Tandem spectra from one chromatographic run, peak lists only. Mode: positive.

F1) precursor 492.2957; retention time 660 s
73.0629 [1.4]
134.0919 [1.1]
232.1342 [1.0]
470.2564 [0.9]
483.2803 [9.9]
492.2946 [100.0]

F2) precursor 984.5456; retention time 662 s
841.7875 [44.9]
842.1178 [46.3]
845.8060 [43.3]
855.9166 [45.5]
857.1641 [33.9]
861.2054 [38.8]
862.6472 [43.4]
865.0666 [46.4]
894.3589 [43.9]
895.6807 [44.9]
901.0620 [45.1]
927.8704 [45.3]
951.6935 [45.8]
957.4569 [45.2]
966.5809 [45.4]
971.2550 [46.1]
973.8399 [38.8]
974.7175 [45.6]
975.4490 [45.0]
977.4440 [45.0]
980.9896 [46.2]
981.7681 [45.4]
982.1907 [50.0]
982.3395 [49.9]
982.4407 [54.6]
982.6738 [56.2]
982.9235 [60.4]
983.0438 [100.0]

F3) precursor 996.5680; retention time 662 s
613.0022 [1.7]
734.2075 [2.5]
803.3407 [2.9]
862.1467 [3.0]
902.8464 [2.9]
917.4488 [3.0]
919.0500 [3.2]
926.3665 [2.9]
931.8250 [1.9]
934.4946 [3.1]
935.3595 [2.9]
954.9409 [2.9]
975.9031 [2.9]
980.3015 [2.9]
989.7589 [2.8]
992.5333 [5.2]
993.4296 [2.5]
993.4997 [3.3]
993.7744 [5.9]
993.9810 [3.3]
994.0934 [1.4]
994.8063 [3.0]
994.8759 [3.4]
994.9404 [4.0]
995.0605 [8.1]
996.5673 [100.0]

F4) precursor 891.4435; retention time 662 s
791.6048 [41.8]
799.4957 [41.9]
807.1360 [42.5]
817.6251 [43.1]
855.1761 [42.0]
856.6676 [41.9]
868.5008 [42.4]
883.9509 [62.6]
885.3501 [41.1]
885.6667 [48.3]
886.8474 [41.3]
887.3154 [43.7]
887.4479 [88.3]
888.4576 [45.3]
888.6873 [43.0]
888.9463 [48.0]
889.0247 [52.7]
889.2192 [76.4]
889.3104 [45.3]
889.3666 [44.7]
889.4905 [48.3]
889.5991 [100.0]
889.6440 [87.2]
889.8731 [43.6]

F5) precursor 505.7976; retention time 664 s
89.0603 [3.7]
133.0883 [1.8]
144.0742 [1.6]
166.0945 [1.1]
188.1055 [1.9]
210.1175 [2.8]
386.2214 [1.2]
474.2777 [1.1]
505.7976 [100.0]

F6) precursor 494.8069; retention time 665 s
89.0616 [3.2]
133.0870 [5.1]
155.1039 [0.9]
177.1146 [3.9]
199.1274 [4.8]
221.1395 [1.5]
243.1516 [2.4]
265.1660 [3.1]
331.2036 [1.3]
441.2724 [1.2]
450.2836 [2.1]
494.8070 [100.0]

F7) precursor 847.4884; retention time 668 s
83.0500 [3.4]
139.0515 [2.9]
143.0889 [2.8]
594.3383 [2.5]
693.2513 [5.0]
725.8323 [5.1]
767.1638 [4.8]
783.5398 [4.9]
801.6932 [4.9]
813.4736 [2.7]
817.9906 [4.9]
832.0852 [4.9]
835.3225 [3.3]
839.4638 [4.9]
839.7415 [4.8]
843.2148 [4.9]
843.4740 [3.5]
843.7717 [4.8]
843.8991 [5.6]
844.0903 [5.2]
844.2963 [5.1]
844.3425 [4.1]
844.8613 [4.9]
844.9636 [6.0]
845.0366 [6.7]
845.8583 [4.9]
845.9675 [2.9]
847.4897 [100.0]

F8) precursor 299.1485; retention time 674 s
109.0964 [1.4]
175.1444 [1.4]
199.8764 [2.2]
207.0896 [21.4]
207.1414 [1.6]
225.0939 [11.7]
225.8022 [2.6]
234.0748 [3.9]
237.8005 [0.7]
238.0846 [3.1]
253.1347 [2.2]
281.1310 [10.3]
299.1492 [100.0]

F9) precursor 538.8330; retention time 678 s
89.0603 [4.9]
133.0859 [3.6]
177.1144 [2.8]
199.1278 [3.9]
221.1417 [1.0]
243.1536 [1.2]
265.1662 [1.6]
309.1977 [0.9]
353.2204 [1.9]
529.3212 [1.3]
538.8337 [100.0]

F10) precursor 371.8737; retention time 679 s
73.0251 [14.0]
89.0607 [100.0]
102.0444 [16.8]
108.0334 [9.8]
130.0484 [12.1]
131.0596 [29.4]
133.0878 [25.0]
146.0701 [18.2]
152.0598 [64.6]
174.0746 [79.1]
196.0876 [42.0]
218.0998 [13.1]
233.0725 [11.1]
240.1160 [8.0]
262.1300 [25.7]
277.1020 [6.4]
278.1013 [12.7]
284.1428 [19.4]
306.1513 [8.6]
314.1503 [7.1]
315.1581 [19.2]
328.1606 [11.7]
336.1605 [3.1]
337.2192 [5.7]
350.1789 [10.1]
350.6706 [12.8]
365.1450 [3.2]

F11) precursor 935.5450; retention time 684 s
748.2235 [4.6]
820.3842 [4.7]
834.7324 [4.7]
869.2693 [4.7]
894.4183 [4.6]
904.2974 [4.7]
906.6842 [4.7]
919.4444 [4.7]
920.0520 [4.7]
920.8824 [4.9]
923.7604 [4.7]
926.1773 [4.7]
927.3805 [4.7]
930.0663 [4.7]
930.9634 [5.4]
931.4128 [4.8]
932.5366 [4.7]
932.7393 [4.8]
932.9702 [9.7]
933.1171 [9.9]
933.2150 [6.8]
933.4459 [4.8]
933.4950 [10.5]
933.5787 [10.2]
933.6262 [8.5]
935.5416 [100.0]

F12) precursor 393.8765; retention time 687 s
58.0385 [2.9]
68.0175 [1.3]
89.0611 [5.6]
90.0637 [2.6]
103.0405 [2.7]
115.0750 [1.1]
133.0872 [4.1]
144.0746 [3.2]
159.0969 [1.4]
161.0640 [2.6]
166.0879 [1.6]
177.1149 [2.3]
189.0394 [1.1]
189.8664 [0.9]
196.0849 [2.6]
221.1383 [0.8]
233.0726 [2.8]
262.1200 [1.8]
277.1042 [0.9]
284.1344 [2.0]
321.1261 [0.8]
348.1713 [1.1]
365.1526 [1.4]
366.1515 [0.9]
379.1954 [2.7]
379.8610 [1.0]
393.8751 [100.0]

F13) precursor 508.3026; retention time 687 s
73.0629 [1.0]
89.0626 [0.8]
113.1173 [0.9]
133.0823 [1.5]
168.1072 [1.4]
190.8860 [0.8]
199.1254 [7.6]
205.1042 [1.3]
221.1427 [3.9]
239.1498 [1.4]
243.1460 [1.1]
265.0279 [1.0]
283.1785 [3.5]
397.7440 [2.2]
428.2632 [3.7]
443.2841 [0.8]
463.7911 [1.5]
466.2789 [3.7]
472.2980 [1.4]
494.3063 [38.1]
494.8065 [10.8]
495.3010 [1.2]
495.5930 [0.9]
496.7624 [0.8]
502.0350 [0.8]
508.3006 [100.0]

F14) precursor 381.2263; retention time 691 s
89.0589 [4.3]
102.0713 [3.9]
133.0884 [1.2]
254.1409 [0.7]
257.8076 [1.9]
316.8506 [2.8]
316.8843 [0.7]
381.2260 [100.0]

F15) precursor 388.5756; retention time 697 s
80.0546 [10.2]
87.0423 [5.8]
89.0608 [31.4]
124.0806 [10.5]
133.0872 [31.9]
155.1010 [28.9]
175.0998 [3.8]
177.1123 [50.4]
199.1252 [38.2]
221.1418 [53.9]
222.1434 [5.3]
243.1540 [100.0]
244.1521 [16.6]
265.1644 [34.2]
267.0854 [6.0]
280.1756 [19.3]
287.1843 [10.0]
288.1758 [6.0]
338.8817 [9.5]
339.2162 [10.4]
353.2118 [4.8]
353.7136 [6.9]
371.2326 [5.8]

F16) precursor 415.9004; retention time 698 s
64.0062 [7.3]
67.0175 [7.4]
73.0664 [11.6]
86.0214 [13.3]
89.0598 [100.0]
90.0598 [6.5]
102.0445 [8.4]
102.0634 [7.6]
111.0587 [8.1]
130.0451 [9.3]
131.0630 [40.4]
133.0877 [35.3]
146.0680 [4.7]
152.0620 [27.1]
166.0830 [3.7]
174.0887 [3.9]
177.1106 [9.6]
196.0866 [34.4]
218.0966 [4.9]
240.1101 [5.0]
241.1169 [8.3]
303.1117 [6.1]
315.1453 [6.3]
350.1787 [4.0]

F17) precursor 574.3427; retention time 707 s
73.0284 [4.9]
87.0430 [2.2]
89.0625 [3.0]
133.0873 [8.0]
177.1143 [4.3]
199.1271 [4.1]
205.1104 [2.1]
221.1384 [4.1]
239.1433 [1.5]
243.1497 [3.6]
263.1474 [2.1]
265.1648 [4.7]
310.1929 [2.8]
327.2033 [2.2]
375.2283 [2.9]
441.2669 [2.0]
444.2985 [1.3]
463.2823 [1.6]
512.7805 [1.4]
517.3250 [1.7]
558.2969 [5.9]
560.3448 [28.8]
560.8479 [12.7]
561.3447 [3.3]
566.3414 [1.0]
571.7519 [5.8]
571.8912 [1.0]
574.3423 [100.0]

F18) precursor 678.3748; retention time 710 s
133.0857 [2.4]
169.0879 [2.6]
177.1107 [0.6]
206.9489 [0.7]
219.1203 [1.8]
351.1839 [0.9]
353.2246 [1.0]
460.2793 [1.2]
529.9944 [2.9]
617.9905 [1.4]
647.4095 [2.4]
648.3970 [30.4]
648.7552 [0.8]
648.8979 [17.9]
660.4092 [1.2]
664.8864 [3.4]
670.9750 [0.8]
672.9300 [3.4]
675.1782 [4.0]
675.2786 [1.6]
676.6376 [3.2]
676.7719 [3.9]
678.3660 [100.0]

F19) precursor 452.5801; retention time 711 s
177.1080 [10.9]
221.1372 [26.0]
222.1404 [7.6]
265.1694 [10.3]
275.1186 [9.9]
276.1562 [11.1]
309.1875 [4.1]
314.8329 [5.9]
375.7044 [12.8]
432.9368 [55.1]
433.6861 [8.1]
434.2289 [9.0]
438.7552 [16.8]
441.2558 [15.1]
447.2784 [100.0]

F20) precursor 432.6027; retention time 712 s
71.0503 [7.1]
89.0599 [31.7]
124.0810 [10.2]
133.0881 [15.0]
155.1023 [35.7]
177.1124 [45.7]
179.1167 [8.1]
199.1289 [79.6]
219.1226 [11.6]
221.1404 [100.0]
243.1525 [51.6]
265.1667 [69.5]
283.1714 [13.0]
287.1827 [19.3]
309.1919 [23.3]
309.6896 [5.9]
353.2194 [19.4]
411.9141 [7.2]

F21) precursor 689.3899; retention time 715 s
89.0597 [2.0]
133.0872 [1.5]
151.1096 [0.8]
284.1475 [1.2]
504.5500 [2.3]
640.1063 [2.3]
659.3859 [2.5]
681.4072 [0.7]
683.0889 [2.2]
689.3858 [100.0]

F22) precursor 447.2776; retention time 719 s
58.0388 [0.6]
89.0602 [4.8]
102.0668 [1.8]
131.0730 [0.6]
133.0888 [2.0]
177.1102 [0.6]
178.1180 [0.6]
199.1259 [2.8]
207.1797 [0.6]
219.1251 [0.5]
221.1390 [2.0]
222.1359 [0.8]
243.1511 [3.6]
265.1661 [5.9]
287.1789 [3.5]
309.1888 [0.8]
353.2198 [0.8]
426.9272 [0.6]
447.2758 [100.0]

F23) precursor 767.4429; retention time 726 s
83.0517 [9.8]
90.0609 [20.0]
133.1022 [18.5]
616.9628 [10.8]
630.6840 [31.6]
669.2495 [32.8]
723.4320 [11.7]
723.8668 [32.2]
736.4568 [23.0]
736.9499 [63.3]
737.4482 [35.5]
737.9448 [10.0]
739.6140 [17.0]
744.4044 [100.0]
744.9010 [24.3]
750.6967 [9.8]
756.2081 [31.8]
756.3884 [34.8]
758.3464 [32.4]
761.2623 [32.2]
763.2350 [16.7]
764.0064 [32.5]
764.1512 [32.6]
764.2484 [9.5]
765.1985 [38.1]
765.4200 [53.7]
765.6227 [35.3]
765.9154 [16.8]

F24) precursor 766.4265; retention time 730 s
80.0570 [2.6]
169.0875 [1.6]
177.0930 [1.4]
279.0741 [0.7]
388.2491 [0.7]
415.2627 [1.5]
562.0168 [2.1]
625.8851 [1.3]
694.9136 [2.8]
699.3683 [0.8]
734.9318 [3.0]
736.4526 [18.6]
736.9504 [9.4]
737.4451 [2.8]
737.4743 [2.1]
739.0497 [0.7]
740.1904 [3.0]
757.5951 [3.0]
757.9294 [2.0]
758.9946 [2.9]
759.1242 [3.0]
760.8202 [2.2]
761.8417 [3.0]
761.9399 [3.5]
763.2110 [3.0]
764.4692 [3.0]
764.6391 [0.9]
766.4233 [100.0]

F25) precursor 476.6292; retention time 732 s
73.0654 [47.0]
89.0590 [24.1]
117.0888 [9.3]
124.0820 [44.8]
133.0884 [27.3]
155.0973 [81.8]
177.1124 [15.5]
190.1232 [30.6]
199.1246 [16.5]
199.7677 [24.3]
221.0916 [16.1]
221.1363 [29.1]
243.1505 [100.0]
265.1665 [40.7]
287.1770 [39.4]
309.1878 [41.3]
309.6880 [7.4]
310.1982 [18.5]
311.9363 [8.2]
331.7101 [14.7]
353.2215 [16.6]
375.2337 [40.8]
441.2711 [40.8]
441.7642 [12.7]
459.2815 [13.7]

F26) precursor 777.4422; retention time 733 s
133.0834 [0.9]
177.1126 [1.1]
320.1838 [0.6]
398.2498 [1.0]
523.2565 [0.8]
571.3394 [0.7]
576.5270 [0.7]
609.8669 [0.6]
622.1539 [1.0]
695.3403 [1.0]
721.1140 [2.0]
747.4349 [2.0]
755.9261 [0.6]
763.4931 [2.0]
763.9844 [2.0]
764.1029 [0.5]
765.1538 [1.8]
767.0981 [2.0]
769.4584 [2.0]
773.0945 [2.0]
773.4195 [2.0]
774.6576 [2.0]
774.7461 [2.3]
777.4370 [100.0]

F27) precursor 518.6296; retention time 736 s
177.1106 [1.6]
178.1138 [0.6]
322.1726 [3.3]
397.2439 [1.3]
513.2990 [1.9]
514.9263 [1.0]
516.5032 [0.8]
518.6282 [100.0]

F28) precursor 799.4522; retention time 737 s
240.1123 [1.4]
262.1301 [0.8]
455.2757 [0.6]
577.3821 [0.7]
620.0919 [0.8]
709.2641 [1.6]
745.0773 [0.5]
746.4185 [0.6]
756.9423 [0.6]
769.4572 [1.9]
769.9473 [0.6]
791.4663 [0.9]
796.6219 [1.6]
797.5107 [1.6]
797.5568 [0.6]
799.4511 [100.0]

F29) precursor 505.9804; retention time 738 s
80.0538 [0.8]
89.0623 [1.3]
117.0934 [0.7]
117.1419 [0.6]
133.0868 [1.4]
155.0955 [0.7]
168.1083 [0.7]
177.1107 [1.0]
199.1252 [2.1]
221.1436 [3.5]
243.1540 [2.8]
265.1655 [4.0]
287.1818 [1.7]
287.6823 [1.1]
309.1936 [0.9]
331.2060 [1.0]
332.2138 [0.7]
367.9001 [0.7]
397.2422 [0.6]
419.2522 [0.8]
428.2628 [0.6]
441.2715 [0.9]
504.3110 [0.6]
505.9797 [100.0]

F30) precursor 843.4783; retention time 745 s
85.0665 [1.0]
177.1153 [0.5]
772.2643 [0.6]
813.4738 [1.2]
813.5742 [0.5]
821.4467 [0.5]
828.6733 [1.6]
841.7448 [1.6]
843.4771 [100.0]

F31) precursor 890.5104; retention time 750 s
309.1563 [0.5]
839.4960 [0.7]
885.3992 [0.7]
887.0563 [0.9]
887.6666 [0.8]
888.4332 [0.7]
888.7750 [0.7]
890.5117 [100.0]

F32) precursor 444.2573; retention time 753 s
89.0602 [1.3]
133.0872 [2.2]
175.0845 [2.2]
177.1133 [4.6]
199.1259 [4.2]
221.1374 [1.8]
233.7909 [2.5]
234.1177 [1.0]
243.1534 [4.2]
263.1376 [2.2]
265.1639 [2.3]
274.8988 [1.0]
287.1761 [1.5]
321.8421 [1.2]
365.8702 [1.9]
380.8799 [2.9]
397.2454 [1.0]
409.8860 [1.0]
429.2619 [1.3]
433.2398 [1.3]
435.0239 [2.8]
440.2648 [4.0]
444.2563 [100.0]

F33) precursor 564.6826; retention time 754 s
89.0610 [2.3]
133.0697 [0.6]
133.0861 [1.7]
177.1145 [1.7]
199.1247 [1.1]
221.1395 [0.9]
243.1515 [1.9]
244.1554 [0.5]
265.1667 [0.9]
287.1756 [1.0]
309.1949 [1.2]
309.6923 [0.5]
331.2054 [1.2]
360.2558 [0.7]
371.2282 [0.7]
419.2579 [1.0]
463.2821 [0.7]
485.2933 [0.7]
551.3327 [0.5]
564.6815 [100.0]

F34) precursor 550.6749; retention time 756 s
73.0645 [8.8]
87.0450 [1.6]
89.0610 [5.8]
102.0695 [6.6]
117.0933 [5.6]
133.0872 [18.4]
161.1162 [2.1]
177.1155 [2.5]
178.1162 [2.8]
199.1254 [4.0]
219.1237 [3.9]
221.1425 [20.9]
243.1515 [1.8]
265.1658 [4.5]
287.1801 [9.8]
309.1913 [9.3]
338.8813 [3.0]
353.7183 [3.0]
397.2380 [3.5]
397.7375 [5.0]
441.2756 [7.1]
441.7702 [5.6]
463.7855 [1.6]
484.2893 [1.8]
507.3089 [6.0]
530.3311 [1.7]
547.3297 [1.7]
550.6744 [100.0]

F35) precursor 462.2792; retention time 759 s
89.0612 [2.7]
133.0823 [2.0]
155.0962 [1.1]
177.1160 [1.7]
188.7757 [1.0]
213.7839 [1.2]
221.1394 [6.8]
222.8044 [1.2]
228.8002 [1.7]
232.1354 [1.5]
243.1551 [3.5]
254.1434 [1.3]
257.8185 [1.3]
265.1673 [5.1]
272.8292 [1.1]
287.1810 [1.5]
298.1678 [1.8]
309.1930 [2.0]
316.8460 [1.3]
331.1883 [1.1]
360.8788 [2.3]
402.7505 [1.0]
419.2471 [1.3]
449.9987 [1.2]
457.0331 [7.7]
457.2856 [11.6]
457.5313 [4.6]
462.2790 [100.0]

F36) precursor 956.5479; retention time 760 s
956.0664 [2.8]
956.1566 [0.6]
956.5515 [100.0]

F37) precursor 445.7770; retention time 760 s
89.0607 [3.8]
102.0686 [2.6]
133.0877 [6.2]
155.1030 [2.3]
177.1155 [3.7]
190.1230 [1.2]
199.1288 [2.2]
212.1309 [1.5]
219.1293 [1.1]
221.1391 [6.9]
222.1427 [0.9]
243.1536 [2.8]
265.1680 [3.4]
279.8434 [0.9]
279.9163 [1.1]
294.8500 [1.2]
309.1956 [6.8]
323.8670 [1.1]
327.2003 [1.0]
352.2015 [1.1]
353.2202 [2.9]
368.2349 [1.3]
375.2297 [1.1]
382.9075 [1.6]
397.2480 [1.0]
397.2780 [1.1]
417.5089 [1.1]
445.7773 [100.0]

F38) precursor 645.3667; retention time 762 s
518.2920 [0.7]
525.9744 [0.6]
566.3401 [1.4]
607.2561 [0.8]
625.0510 [0.9]
629.3542 [1.0]
630.6771 [0.8]
638.7058 [1.3]
642.6216 [2.0]
645.3690 [100.0]

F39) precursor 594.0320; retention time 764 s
73.0278 [1.0]
87.0431 [0.6]
89.0586 [0.5]
131.0731 [0.5]
133.0880 [0.6]
146.0914 [1.4]
161.1173 [0.9]
177.1175 [2.3]
199.1303 [1.4]
200.1280 [1.3]
204.1301 [0.9]
221.1394 [1.9]
243.1529 [1.7]
265.1653 [2.5]
309.1879 [0.7]
397.2513 [0.7]
510.3463 [0.6]
529.3162 [2.3]
579.6875 [1.2]
583.3478 [1.7]
586.2383 [1.9]
594.0319 [100.0]

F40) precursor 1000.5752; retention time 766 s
900.0582 [1.0]
901.3599 [0.9]
902.2234 [0.6]
940.1511 [0.7]
990.0566 [0.6]
994.3232 [0.6]
1000.5772 [100.0]

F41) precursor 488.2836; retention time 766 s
89.0588 [1.1]
124.0815 [2.1]
177.1140 [2.0]
199.1260 [1.8]
221.1400 [2.1]
263.1439 [2.1]
265.1652 [3.0]
278.1463 [1.7]
293.1538 [1.1]
298.1697 [1.4]
321.8367 [2.1]
336.8656 [1.5]
350.1777 [0.8]
380.8828 [2.4]
395.2162 [1.0]
406.7318 [1.5]
409.8866 [1.3]
437.3423 [0.7]
453.9198 [2.0]
473.2888 [1.1]
477.2532 [2.0]
483.0509 [1.5]
484.2843 [3.7]
484.5417 [7.7]
484.7827 [0.7]
488.2819 [100.0]

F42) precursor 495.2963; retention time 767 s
89.0612 [2.4]
102.0685 [1.0]
133.0861 [1.9]
144.0803 [1.2]
177.1141 [1.9]
188.1039 [1.9]
199.1258 [0.9]
210.1226 [1.0]
221.1412 [2.0]
237.1359 [0.9]
243.1541 [2.5]
265.1664 [1.8]
272.8269 [1.2]
309.8614 [0.8]
316.8547 [2.6]
320.1867 [0.8]
358.9670 [1.0]
361.2097 [1.4]
389.8958 [1.3]
404.9065 [1.0]
412.2557 [1.2]
490.0529 [3.9]
490.3039 [5.8]
490.5505 [2.8]
490.8109 [1.7]
495.2987 [100.0]

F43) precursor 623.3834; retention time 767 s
73.0662 [0.8]
80.0514 [1.5]
87.0413 [0.7]
89.0634 [1.0]
117.0892 [0.7]
133.0865 [2.8]
155.0986 [0.8]
159.0988 [1.0]
161.1138 [0.8]
175.0966 [0.7]
177.1114 [1.9]
199.1261 [0.8]
243.1541 [2.5]
265.1662 [1.3]
309.1964 [1.4]
352.2062 [0.7]
418.2550 [1.3]
441.2800 [1.1]
463.2885 [1.1]
485.2899 [1.6]
507.3079 [0.7]
516.2268 [0.7]
558.9963 [0.9]
594.3594 [1.4]
594.6920 [1.0]
595.3675 [0.8]
617.3724 [0.8]
623.3826 [100.0]

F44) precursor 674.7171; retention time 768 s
233.1384 [0.7]
637.5075 [1.5]
670.3417 [1.4]
671.9216 [0.6]
674.7181 [100.0]

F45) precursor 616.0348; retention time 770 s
89.0569 [2.9]
133.0868 [9.3]
254.1475 [2.6]
276.1606 [6.3]
350.1874 [2.0]
354.2243 [1.1]
597.5264 [4.4]
597.6843 [6.1]
611.0855 [6.2]
612.6293 [6.2]
612.7138 [1.0]
616.0339 [100.0]

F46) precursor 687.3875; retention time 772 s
82.0351 [1.1]
87.0424 [1.2]
89.0630 [1.2]
177.1096 [1.5]
212.1313 [1.1]
232.1326 [1.9]
265.1642 [0.9]
323.8429 [1.6]
392.4479 [0.8]
440.7734 [1.0]
480.9525 [0.9]
569.3345 [1.4]
666.0616 [1.3]
667.3890 [4.0]
668.0491 [1.6]
668.0832 [1.6]
672.7030 [1.8]
681.4088 [0.8]
681.7206 [1.5]
683.1070 [1.8]
685.4395 [2.1]
687.3872 [100.0]

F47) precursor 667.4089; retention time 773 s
89.0599 [1.3]
117.0892 [0.9]
131.0673 [0.9]
133.0874 [2.0]
199.1267 [1.6]
210.1233 [0.6]
221.1380 [0.6]
223.1240 [0.7]
243.1525 [0.7]
254.1400 [1.2]
265.1657 [0.9]
287.1841 [0.7]
307.1777 [0.6]
375.2360 [0.6]
441.2681 [0.7]
463.2828 [0.8]
500.3168 [0.7]
507.3061 [0.8]
507.3697 [0.9]
529.3320 [1.7]
550.0227 [0.6]
602.7034 [0.7]
625.6446 [0.7]
641.3704 [0.6]
647.5939 [1.3]
652.7162 [0.8]
653.3608 [1.3]
667.4081 [100.0]

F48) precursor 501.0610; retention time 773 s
89.0612 [3.5]
133.0868 [2.1]
155.1001 [1.5]
168.1096 [1.4]
177.1156 [4.0]
199.1261 [1.7]
221.1386 [3.1]
243.1548 [3.0]
265.1652 [5.6]
288.1782 [0.7]
309.1913 [2.2]
324.2197 [1.0]
353.2183 [2.5]
375.2302 [0.8]
383.2372 [1.4]
412.2610 [0.8]
441.2679 [1.0]
452.2786 [1.0]
452.5274 [1.0]
456.2849 [0.7]
459.2888 [0.9]
497.9187 [0.8]
501.0607 [100.0]

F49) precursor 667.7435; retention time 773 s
73.0645 [1.3]
80.0527 [1.0]
89.0601 [0.9]
117.0932 [1.3]
133.0852 [1.2]
155.1007 [0.5]
168.1031 [0.7]
177.1143 [0.7]
199.1247 [2.1]
221.1404 [0.7]
243.1500 [1.3]
266.1660 [0.9]
287.6828 [0.6]
463.7929 [0.6]
485.2913 [1.1]
529.3328 [0.7]
617.3767 [0.7]
634.2914 [1.1]
638.0580 [0.7]
647.0527 [1.0]
661.7264 [0.7]
667.7439 [100.0]

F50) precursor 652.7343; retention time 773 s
58.0419 [1.4]
80.0583 [2.1]
89.0621 [2.3]
91.0790 [1.4]
102.0708 [2.1]
117.0893 [0.9]
124.0787 [0.9]
133.0867 [2.0]
177.1151 [2.5]
199.1267 [1.5]
221.1409 [0.8]
243.1543 [1.2]
353.2148 [1.4]
375.2320 [0.8]
397.2572 [0.8]
441.2660 [1.3]
441.7784 [1.3]
472.5595 [0.7]
486.3058 [1.1]
551.3394 [1.9]
573.3434 [0.8]
573.8524 [0.9]
618.0142 [0.8]
636.0195 [0.9]
639.8895 [0.8]
646.8706 [2.2]
651.2277 [2.2]
652.7344 [100.0]

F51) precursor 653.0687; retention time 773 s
102.0681 [0.9]
113.0629 [0.8]
124.0824 [0.6]
133.0862 [2.0]
155.1017 [1.7]
176.1009 [0.5]
177.1155 [1.3]
199.1258 [2.2]
221.1341 [1.1]
223.1567 [1.6]
243.1568 [2.7]
265.1623 [0.6]
287.1801 [0.9]
309.6907 [0.9]
353.2214 [0.6]
412.2570 [0.5]
441.2730 [2.9]
441.7680 [0.9]
463.2837 [1.6]
507.3150 [3.1]
595.3608 [0.9]
602.7108 [1.2]
617.3848 [1.2]
623.7180 [0.6]
635.3804 [1.4]
647.1902 [1.5]
653.0692 [100.0]

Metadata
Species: Mus musculus
Acquired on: 6545 Q-TOF LC/MS
Extract: chloroform-methanol-water (1:3:1)
Material: bronchoalveolar lavage fluid
Treatment: sham (no EV treatment)
Latitude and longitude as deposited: 40.00 N, 83.02 W
Health: ARDS model
Data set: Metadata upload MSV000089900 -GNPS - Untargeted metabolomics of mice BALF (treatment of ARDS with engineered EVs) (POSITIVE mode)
